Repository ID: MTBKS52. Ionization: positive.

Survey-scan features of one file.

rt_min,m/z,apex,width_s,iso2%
15.17,566.561,6.4e1,21,-
15.17,596.603,4.9e1,16,-
15.17,638.653,4.7e1,3,-
15.17,313.271,4.5e1,7,-
15.17,624.634,3.7e1,4,-
15.17,507.471,2.6e1,6,-
15.17,100.961,1.9e1,4,-
15.17,659.624,1.7e1,2,-
15.17,657.612,1.4e1,3,-
15.18,115.965,6.4e1,28,-
15.18,646.618,4.5e1,9,-
15.18,648.638,4.1e1,4,-
15.18,553.546,3.9e1,10,-
15.18,579.551,3.8e1,5,-
15.18,589.540,3.3e1,8,-
15.18,504.458,3.3e1,3,-
15.18,541.548,3.1e1,6,-
15.18,635.630,2.8e1,6,-
15.18,117.959,2.7e1,11,-
15.18,559.496,2.4e1,5,-
15.18,311.244,1.5e1,3,-
15.19,186.980,6.9e1,6,-
15.19,662.651,4.7e1,5,-
15.19,647.615,3.2e1,7,-
15.19,661.635,2.2e1,11,-
15.19,453.780,2.2e1,11,-
15.19,718.696,1.7e1,4,-
15.19,224.990,1.5e1,9,-
15.20,245.876,3.7e1,7,-
15.20,101.009,3.5e1,32,-
15.20,114.014,2.9e1,22,-
15.20,241.880,2.2e1,3,-
15.20,458.457,1.5e1,4,-
15.20,448.239,1.1e1,3,-
15.20,520.482,6.7e1,26,-
15.20,243.886,6.6e1,12,-
15.20,513.506,2.3e1,3,-
15.20,226.946,1.1e1,5,-
15.21,610.611,4.8e1,11,-
15.21,595.591,3.8e1,12,-
15.21,565.546,3.5e1,7,-
15.21,244.893,1.5e1,5,-
15.21,578.195,1.2e1,5,-
15.21,464.407,1.2e1,4,-
15.22,526.527,7.1e1,5,-
15.22,494.466,6.1e1,16,-
15.22,616.569,4.6e1,11,-
15.22,572.507,3.9e1,3,-
15.22,619.588,3.5e1,6,-
15.22,593.566,3.1e1,5,-
15.22,691.673,2.1e1,5,-
15.22,103.957,1.9e1,3,-
15.22,188.975,1.2e1,7,-
15.23,560.515,6.8e1,20,-
15.23,546.492,5.4e1,24,-
15.23,577.544,4.7e1,13,-
15.23,633.613,3.4e1,7,-
15.23,625.634,2.4e1,7,-
15.23,680.697,2.2e1,9,-
15.23,665.675,2.0e1,4,-
15.23,472.327,1.6e1,5,-
15.23,162.909,1.2e1,4,-
15.24,590.550,6.3e1,7,-
15.24,602.561,4.6e1,14,-
15.24,537.508,4.1e1,5,-
15.24,515.345,3.6e1,8,-
15.24,558.497,3.5e1,9,-
15.24,617.570,3.3e1,5,-
15.24,511.511,3.3e1,4,-
15.24,686.648,3.2e1,6,-
15.24,533.476,2.5e1,7,-
15.24,677.662,2.4e1,5,-
15.24,125.966,2.0e1,4,-
15.25,532.481,5.6e1,34,-
15.25,568.571,5.3e1,4,-
15.25,480.454,4.5e1,6,-
15.25,607.589,3.9e1,6,-
15.25,370.295,1.9e1,4,-
15.25,643.571,1.6e1,3,-
15.25,608.614,6.3e1,3,-
15.25,539.531,4.4e1,7,-
15.25,706.720,2.5e1,5,-
15.25,478.444,2.2e1,4,-
15.25,167.985,1.8e1,4,-
15.25,124.967,1.5e1,8,-
15.25,301.136,1.1e1,4,-
15.26,631.579,2.8e1,3,-
15.26,659.626,2.3e1,5,-
15.26,597.597,2.3e1,6,-
15.26,457.323,1.2e1,4,-
15.26,655.594,1.1e1,4,-
15.27,606.582,6.6e1,10,-
15.27,471.325,4.8e1,6,-
15.27,498.493,4.3e1,2,-
15.27,511.496,3.7e1,5,-
15.27,146.979,3.5e1,6,-
15.27,497.483,3.0e1,5,-
15.27,656.600,2.7e1,14,-
15.27,573.507,2.6e1,5,-
15.27,113.514,1.8e1,4,-
15.27,663.468,1.5e1,3,-
15.28,243.881,5.8e1,3,-
15.28,574.524,5.7e1,4,-
15.28,518.466,4.7e1,13,-
15.28,549.504,4.3e1,4,-
15.28,525.507,3.8e1,6,-
15.28,137.967,2.2e1,5,-
15.28,154.965,1.4e1,4,-
15.29,588.545,7.3e1,17,-
15.29,145.955,6.4e1,13,-
15.29,223.990,6.3e1,7,-
15.29,674.653,4.1e1,6,-
15.29,484.479,4.0e1,5,-
15.29,245.881,2.3e1,5,-
15.29,311.253,1.8e1,9,-
15.30,568.565,5.4e1,4,-
15.30,563.530,4.7e1,7,-
15.30,528.534,2.8e1,8,-
15.30,684.642,2.6e1,13,-
15.30,157.081,2.4e1,14,-
15.30,704.702,2.1e1,7,-
15.30,668.597,1.9e1,3,-
15.30,691.689,1.9e1,4,-
15.31,594.596,6.9e1,5,-
15.31,609.610,4.6e1,15,-
15.31,586.531,4.1e1,4,-
15.31,633.602,2.6e1,5,-
15.31,495.475,2.5e1,8,-
15.31,700.671,2.5e1,3,-
15.31,466.442,2.5e1,5,-
15.31,682.644,2.5e1,7,-
15.31,519.461,2.3e1,4,-
15.31,639.635,2.3e1,6,-
15.31,720.731,1.8e1,3,-
15.31,560.119,1.7e1,4,-
15.31,517.436,1.2e1,7,-
15.31,559.124,3.8e1,4,-
15.31,100.959,2.8e1,7,-
15.31,453.768,2.7e1,4,-
15.31,683.624,1.3e1,3,-
15.32,688.648,2.9e1,5,-
15.32,440.423,1.5e1,4,-
15.32,306.895,1.4e1,3,-
15.33,496.478,6.4e1,5,-
15.33,186.981,6.0e1,12,-
15.33,610.624,5.2e1,6,-
15.33,523.501,4.4e1,12,-
15.33,581.570,3.6e1,4,-
15.33,706.708,2.3e1,3,-
15.33,101.968,1.8e1,8,-
15.33,559.506,1.8e1,5,-
15.33,485.492,1.7e1,3,-
15.33,338.345,1.3e1,7,-
15.33,557.467,1.2e1,5,-
15.34,594.587,7.3e1,3,-
15.34,618.595,6.3e1,4,-
15.34,567.562,3.8e1,7,-
15.34,579.564,3.7e1,5,-
15.34,547.488,2.8e1,9,-
15.34,651.651,2.7e1,12,-
15.34,245.878,2.6e1,5,-
15.34,456.450,2.5e1,11,-
15.34,514.528,2.3e1,6,-
15.34,694.675,2.2e1,5,-
15.34,113.517,1.5e1,5,-
15.34,543.576,1.4e1,3,-
15.35,520.490,6.7e1,8,-
15.35,630.584,4.7e1,3,-
15.35,645.610,2.9e1,7,-
15.35,692.685,2.5e1,7,-
15.35,302.901,1.3e1,5,-
15.35,487.350,1.3e1,3,-
15.36,575.518,4.6e1,6,-
15.36,676.649,3.6e1,5,-
15.36,509.490,3.4e1,7,-
15.36,527.533,3.3e1,5,-
15.36,527.230,3.1e1,12,-
15.36,105.957,1.6e1,5,-
15.36,622.622,7.3e1,13,-
15.36,563.536,5.6e1,8,-
15.36,551.528,5.3e1,7,-
15.36,498.494,4.8e1,6,-
15.36,480.446,4.4e1,5,-
15.36,511.508,3.6e1,5,-
15.36,605.581,3.6e1,5,-
15.36,529.248,2.9e1,7,-
15.36,158.965,2.1e1,7,-
15.36,481.457,1.8e1,9,-
15.36,438.407,1.1e1,5,-
15.37,608.595,7.2e1,4,-
15.37,606.582,6.9e1,6,-
15.37,586.524,4.3e1,4,-
15.37,549.513,4.2e1,8,-
15.37,628.571,4.1e1,8,-
15.37,535.504,4.1e1,7,-
15.37,595.601,4.0e1,6,-
15.37,146.980,4.0e1,6,-
15.37,465.252,3.2e1,8,-
15.37,670.624,2.7e1,8,-
15.37,476.412,1.9e1,4,-
15.37,717.695,1.2e1,6,-
15.38,636.631,6.0e1,13,-
15.38,186.977,5.8e1,5,-
15.38,644.604,4.8e1,12,-
15.38,581.579,4.7e1,5,-
15.38,553.552,4.5e1,7,-
15.38,544.484,4.3e1,10,-
15.38,658.619,4.1e1,7,-
15.38,504.451,3.4e1,7,-
15.38,569.577,3.3e1,13,-
15.38,138.973,3.3e1,5,-
15.39,427.300,6.0e1,12,-
15.39,662.655,5.3e1,8,-
15.39,561.514,3.5e1,7,-
15.39,570.491,3.0e1,6,-
15.39,679.681,2.3e1,7,-
15.39,399.299,1.2e1,4,-
15.40,634.618,7.5e1,31,-
15.40,632.603,6.3e1,9,-
15.40,145.957,6.0e1,10,-
15.40,539.534,4.8e1,3,-
15.40,513.519,3.0e1,3,-
15.40,690.678,3.0e1,5,-
15.40,483.479,2.5e1,7,-
15.40,732.706,1.9e1,3,-
15.40,125.971,1.7e1,5,-
15.40,715.667,1.1e1,4,-
15.41,672.632,3.6e1,6,-
15.41,511.501,3.5e1,4,-
15.41,621.601,3.4e1,2,-
15.41,635.613,3.2e1,11,-
15.41,625.634,2.8e1,4,-
15.41,245.882,2.6e1,4,-
15.41,675.664,2.4e1,6,-
15.42,525.518,4.4e1,8,-
15.42,656.601,3.6e1,5,-
15.42,555.559,3.5e1,11,-
15.42,508.261,2.4e1,4,-
15.42,689.674,2.1e1,4,-
15.42,671.626,1.7e1,12,-
15.42,660.641,6.0e1,9,-
15.42,662.642,5.5e1,5,-
15.42,607.597,4.9e1,5,-
15.42,492.449,3.8e1,8,-
15.42,514.520,3.1e1,4,-
15.42,110.018,2.2e1,9,-
15.42,114.013,1.9e1,8,-
15.42,101.964,1.9e1,5,-
15.42,100.954,1.7e1,5,-
15.43,638.639,5.5e1,3,-
15.43,553.536,4.9e1,4,-
15.43,243.882,4.8e1,12,-
15.43,146.982,4.1e1,27,-
15.43,518.466,3.3e1,3,-
15.43,667.696,1.6e1,6,-
15.43,156.993,1.4e1,8,-
15.43,124.963,1.3e1,6,-
15.44,496.486,6.7e1,17,-
15.44,624.635,6.4e1,6,-
15.44,383.273,5.6e1,11,-
15.44,535.490,4.1e1,5,-
15.44,661.636,2.9e1,9,-
15.44,705.702,2.0e1,5,-
15.45,482.461,4.9e1,9,-
15.45,686.640,4.2e1,10,-
15.45,688.650,3.6e1,4,-
15.45,542.568,3.2e1,5,-
15.45,157.080,2.8e1,4,-
15.45,490.430,1.9e1,9,-
15.45,545.490,1.7e1,4,-
15.45,162.910,1.2e1,6,-
15.46,636.640,7.2e1,4,-
15.46,664.661,5.3e1,9,-
15.46,539.529,5.1e1,3,-
15.46,676.668,4.4e1,7,-
15.46,626.646,2.6e1,6,-
15.46,718.709,2.0e1,4,-
15.46,701.674,1.6e1,4,-
15.46,355.278,1.4e1,3,-
15.46,143.064,1.3e1,3,-
15.47,470.470,3.7e1,17,-
15.47,666.677,3.6e1,8,-
15.47,514.529,2.6e1,9,-
15.47,500.517,2.4e1,7,-
15.47,588.548,7.3e1,6,-
15.47,537.517,6.1e1,15,-
15.47,591.567,5.4e1,5,-
15.47,383.279,5.3e1,4,-
15.47,631.590,3.0e1,4,-
15.47,670.607,3.0e1,7,-
15.47,601.543,2.8e1,7,-
15.47,573.508,2.5e1,4,-
15.47,719.700,2.3e1,4,-
15.47,453.782,2.2e1,4,-
15.47,472.491,1.8e1,7,-
15.47,167.991,1.1e1,3,-
15.48,546.498,6.4e1,4,-
15.48,586.525,5.1e1,6,-
15.48,663.656,3.2e1,6,-
15.48,528.548,2.7e1,4,-
15.49,618.582,6.8e1,3,-
15.49,223.983,5.0e1,8,-
15.49,518.460,4.2e1,6,-
15.49,146.977,3.7e1,8,-
15.49,704.688,2.8e1,7,-
15.49,101.008,2.7e1,16,-
15.49,519.475,2.7e1,11,-
15.49,643.591,2.4e1,7,-
15.49,694.733,1.8e1,6,-
15.50,610.621,6.8e1,8,-
15.50,532.486,5.8e1,28,-
15.50,577.543,5.6e1,8,-
15.50,542.555,4.1e1,3,-
15.50,633.598,4.1e1,4,-
15.50,509.484,3.8e1,5,-
15.50,157.084,2.4e1,3,-
15.50,732.721,2.1e1,5,-
15.50,507.451,2.0e1,4,-
15.50,102.503,1.2e1,4,-
15.51,616.576,6.4e1,18,-
15.51,553.544,5.0e1,9,-
15.51,555.561,4.3e1,3,-
15.51,243.887,4.1e1,17,-
15.51,589.552,3.5e1,5,-
15.51,629.582,3.5e1,5,-
15.51,138.978,3.0e1,5,-
15.51,613.542,2.4e1,4,-
15.51,696.645,2.0e1,4,-
15.51,444.468,1.2e1,7,-
15.52,520.479,6.8e1,33,-
15.52,567.564,5.6e1,9,-
15.52,662.654,5.6e1,2,-
15.52,145.953,4.9e1,6,-
15.52,561.510,3.9e1,2,-
15.52,645.609,3.3e1,3,-
15.52,682.641,3.0e1,6,-
15.52,527.232,2.9e1,5,-
15.52,685.648,2.1e1,3,-
15.53,600.552,5.8e1,5,-
15.53,482.471,5.0e1,3,-
15.53,652.661,4.6e1,6,-
15.53,589.541,4.3e1,6,-
15.53,633.611,3.5e1,6,-
15.53,597.608,3.2e1,6,-
15.53,629.574,2.8e1,4,-
15.53,464.416,1.8e1,4,-
15.53,736.679,1.7e1,4,-
15.53,485.475,1.6e1,4,-
15.53,487.362,1.6e1,6,-
15.53,709.730,1.4e1,7,-
15.53,760.747,1.2e1,5,-
15.53,186.978,5.1e1,8,-
15.53,565.552,5.1e1,4,-
15.53,484.483,4.8e1,8,-
15.53,692.691,4.3e1,7,-
15.53,457.319,3.5e1,3,-
15.53,114.012,2.4e1,7,-
15.53,545.481,2.3e1,3,-
15.53,102.090,1.9e1,5,-
15.53,136.025,1.5e1,4,-
15.53,927.230,1.5e1,4,-
15.53,286.903,1.1e1,7,-
15.54,507.262,7.4e1,16,-
15.54,646.620,7.0e1,8,-
15.54,511.494,3.7e1,5,-
15.54,165.990,2.8e1,5,-
15.54,481.461,1.7e1,3,-
15.54,170.093,1.2e1,10,-
15.55,494.471,5.9e1,8,-
15.55,577.555,5.7e1,6,-
15.55,672.637,4.2e1,7,-
15.55,583.581,2.8e1,5,-
15.55,726.691,1.8e1,6,-
15.55,140.960,1.3e1,6,-
15.56,674.650,5.2e1,20,-
15.56,595.593,4.7e1,10,-
15.56,556.568,3.2e1,5,-
15.56,507.474,2.6e1,7,-
15.56,699.649,2.3e1,8,-
15.56,508.276,2.2e1,5,-
15.56,693.679,2.1e1,4,-
15.56,489.415,1.7e1,4,-
15.57,662.652,6.1e1,3,-
15.57,525.518,5.8e1,11,-
15.57,637.640,5.3e1,4,-
15.57,532.474,5.3e1,6,-
15.57,704.711,3.3e1,6,-
15.57,698.654,2.8e1,7,-
15.57,659.638,2.2e1,5,-
15.58,614.556,5.4e1,19,-
15.58,595.588,4.8e1,8,-
15.58,523.505,4.6e1,10,-
15.58,688.665,4.4e1,10,-
15.58,642.585,3.8e1,6,-
15.58,504.446,3.7e1,7,-
15.58,157.081,2.8e1,5,-
15.58,100.958,1.8e1,5,-
15.58,284.903,1.6e1,5,-
15.58,430.432,1.5e1,4,-
15.58,496.484,6.6e1,10,-
